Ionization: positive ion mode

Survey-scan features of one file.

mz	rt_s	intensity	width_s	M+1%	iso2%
700.787	43	6.1e1	3	-	-
256.938	43	5.5e1	4	-	-
296.942	43	5.5e1	2	-	-
445.830	43	5.5e1	3	-	-
412.915	43	5.5e1	4	-	-
112.006	43	3.1e2	5	-	-
413.880	43	1.8e2	5	-	-
299.900	43	1.3e2	3	-	-
383.929	43	1.2e2	3	-	-
270.947	44	6.9e1	4	-	-
694.678	46	1.4e2	3	-	-
778.641	46	1.3e2	2	-	-
526.754	47	3.8e2	3	-	-
274.874	47	3.3e2	4	-	-
442.795	47	2.7e2	3	-	-
528.752	47	1.9e2	2	-	-
794.609	47	1.7e2	3	-	-
546.725	47	1.6e2	5	-	-
610.714	47	1.1e2	3	-	-
444.791	47	1.0e2	3	-	-
1030.521	47	1.0e2	3	-	-
358.834	47	8.9e1	3	-	-
700.632	47	2.0e2	2	-	-
374.806	47	1.9e2	3	-	-
886.535	47	1.7e2	2	-	-
968.495	47	1.4e2	2	-	-
1136.417	47	1.3e2	3	-	-
702.631	47	1.3e2	2	-	-
618.670	47	1.1e2	2	-	-
210.885	47	5.9e1	3	-	-
290.843	48	3.3e3	3	6	37
206.880	48	1.9e3	3	-	-
542.726	48	1.2e3	3	9	57
122.922	48	1.1e3	3	-	-
458.766	48	1.0e3	3	-	-
208.885	48	6.6e2	3	-	-
460.765	48	4.6e2	3	-	-
632.648	48	3.7e2	2	-	-
716.610	48	3.6e2	2	-	-
718.605	48	2.7e2	3	-	-
464.727	48	2.3e2	2	-	-
296.807	48	2.2e2	2	-	-
626.691	48	2.2e2	3	-	-
710.652	48	1.7e2	4	-	-
802.564	48	1.7e2	2	-	-
878.564	48	1.7e2	3	-	-
294.845	48	1.6e2	4	-	-
616.673	48	1.5e2	2	-	-
1138.416	48	1.2e2	2	-	-
462.764	48	9.8e1	3	-	-
207.891	48	9.1e1	3	-	-
1140.412	48	8.6e1	3	-	-
1044.451	48	8.2e1	2	-	-
124.924	48	2.4e2	3	-	-
448.749	48	1.3e2	3	-	-
112.897	49	3.1e2	2	-	-
175.119	49	2.0e2	2	-	-
105.110	50	9.4e1	2	-	-
174.893	50	2.0e2	4	-	-
446.754	50	1.5e2	2	-	-
305.134	50	1.0e2	3	-	-
582.685	50	8.1e1	3	-	-
134.046	50	8.0e1	2	-	-
148.058	51	5.7e2	3	-	-
130.048	51	4.5e2	4	13	-
104.070	52	1.4e2	2	-	-
102.055	52	1.2e2	3	-	-
149.065	52	6.4e1	3	-	-
147.076	52	2.8e2	4	-	-
215.019	52	1.4e2	3	-	-
219.027	53	1.8e2	5	-	-
455.112	54	9.1e2	3	-	-
457.113	54	1.2e2	2	-	-
138.052	54	4.6e2	3	-	-
293.061	55	8.1e2	3	-	-
263.015	55	5.4e2	7	-	-
116.068	55	3.9e2	3	-	-
247.044	55	8.3e1	10	-	-
264.022	55	5.7e1	5	-	-
161.092	56	8.6e1	4	-	-
543.128	56	9.6e2	3	20	13
325.111	56	5.9e2	3	16	-
335.063	56	4.6e2	2	14	-
127.038	56	2.7e2	3	-	-
490.175	56	2.6e2	3	21	-
544.132	56	2.1e2	4	-	-
145.049	56	1.9e2	3	-	-
489.190	56	1.6e2	4	-	-
289.093	56	1.4e2	2	-	-
685.236	56	1.4e2	2	-	-
163.059	56	1.1e2	3	-	-
476.164	56	8.8e1	4	-	-
885.247	56	7.3e1	2	-	-
666.172	56	7.3e1	2	-	-
1749.542	56	6.7e1	2	-	-
1189.418	56	6.2e1	2	-	-
868.257	56	6.1e1	2	-	-
1227.358	56	5.9e1	2	-	-
1578.474	56	5.8e1	3	146	-
348.068	57	8.3e2	3	18	-
276.118	57	4.4e2	3	-	-
1407.426	57	1.5e2	3	-	-
484.117	57	1.4e2	3	-	-
707.210	57	1.4e2	3	27	-
123.056	57	1.2e2	2	-	-
712.191	57	1.0e2	2	-	-
1066.316	57	9.4e1	3	50	-
261.037	57	8.1e1	5	-	-
541.137	57	7.4e1	2	-	-
696.217	57	7.3e1	3	-	-
883.250	57	7.0e1	2	-	-
441.098	57	6.6e1	4	-	-
381.061	57	3.4e3	3	-	-
365.103	57	5.2e2	5	18	-
723.192	57	4.8e2	4	32	17
738.150	57	1.6e2	4	60	-
576.096	57	9.8e1	4	-	-
558.086	57	7.2e1	4	31	-
383.077	58	7.7e2	6	20	-
503.208	58	1.1e2	4	-	-
396.032	58	8.9e1	3	-	-
797.141	58	6.6e1	4	-	-
517.005	59	1.4e2	6	-	-
460.199	59	1.3e2	5	23	-
859.123	59	1.0e2	4	-	-
118.085	59	1.2e2	4	-	-
277.032	61	7.3e1	8	-	-
276.119	72	6.7e1	5	-	-
242.990	74	6.4e1	7	-	-
118.086	78	1.5e2	4	-	-
348.067	79	8.5e2	2	17	-
136.061	79	5.6e1	3	-	-
146.093	80	6.0e1	3	-	-
242.993	81	6.5e1	5	-	-
185.008	82	8.1e1	7	-	-
133.032	87	8.4e1	6	-	-
150.059	87	1.4e2	6	9	-
449.973	90	9.2e1	4	-	-
462.976	90	8.4e1	4	-	-
143.034	90	6.9e1	4	-	-
461.972	90	5.9e1	2	-	-
169.013	91	2.3e2	4	12	-
242.991	91	1.9e2	4	-	-
227.018	91	1.6e2	6	-	-
405.982	91	9.0e1	3	-	-
113.023	91	8.0e1	5	-	-
125.025	91	6.2e1	4	-	-
227.016	91	1.8e2	3	-	-
450.979	91	5.7e1	4	-	-
393.980	92	2.2e2	4	14	-
129.018	92	1.8e2	4	10	-
437.973	92	1.8e2	4	-	-
438.978	92	1.3e2	5	-	-
139.002	93	1.5e2	4	12	-
111.008	93	5.9e1	4	-	-
337.091	94	7.4e1	7	30	-
141.960	98	5.5e1	20	-	-
165.054	108	3.8e2	4	12	-
123.043	108	3.6e2	4	12	-
322.083	109	3.2e2	3	25	-
514.128	109	7.4e1	4	-	-
130.051	109	5.8e1	5	-	-
330.059	110	1.4e2	4	-	-
332.132	111	1.6e2	2	26	-
113.034	112	8.2e1	3	-	-
136.076	113	2.1e2	4	-	-
308.087	113	8.3e1	6	-	-
166.062	113	6.6e1	4	-	-
182.078	114	5.8e2	3	17	-
165.053	114	4.2e2	3	-	-
613.161	114	4.1e2	5	27	18
307.077	114	3.6e2	4	29	-
484.114	114	1.4e2	4	23	11
147.045	114	1.1e2	3	13	-
355.070	114	8.6e1	4	-	-
666.066	114	6.3e1	3	-	-
119.049	114	6.2e1	4	-	-
613.156	114	3.4e2	4	32	21
346.055	114	1.7e2	3	14	-
101.023	114	1.5e2	4	-	-
407.996	114	8.6e1	5	-	-
289.973	114	7.9e1	3	-	-
355.077	114	7.5e1	4	-	-
152.059	114	6.7e1	3	-	-
132.100	118	4.3e2	4	-	-
348.070	118	2.6e2	3	21	-
269.107	120	3.6e2	4	-	-
136.061	120	3.3e2	3	8	-
132.097	123	5.9e2	2	-	-
133.105	123	8.4e1	4	-	-
152.057	124	9.9e1	3	-	-
229.155	130	1.1e2	3	-	-
261.144	132	6.4e1	2	-	-
335.131	137	7.8e1	2	-	-
158.963	145	7.8e1	39	-	-
305.122	147	8.1e1	4	-	-
120.075	154	6.7e2	2	-	-
167.091	154	1.9e2	4	-	-
121.084	154	1.4e2	4	-	-
131.050	154	9.2e1	2	-	-
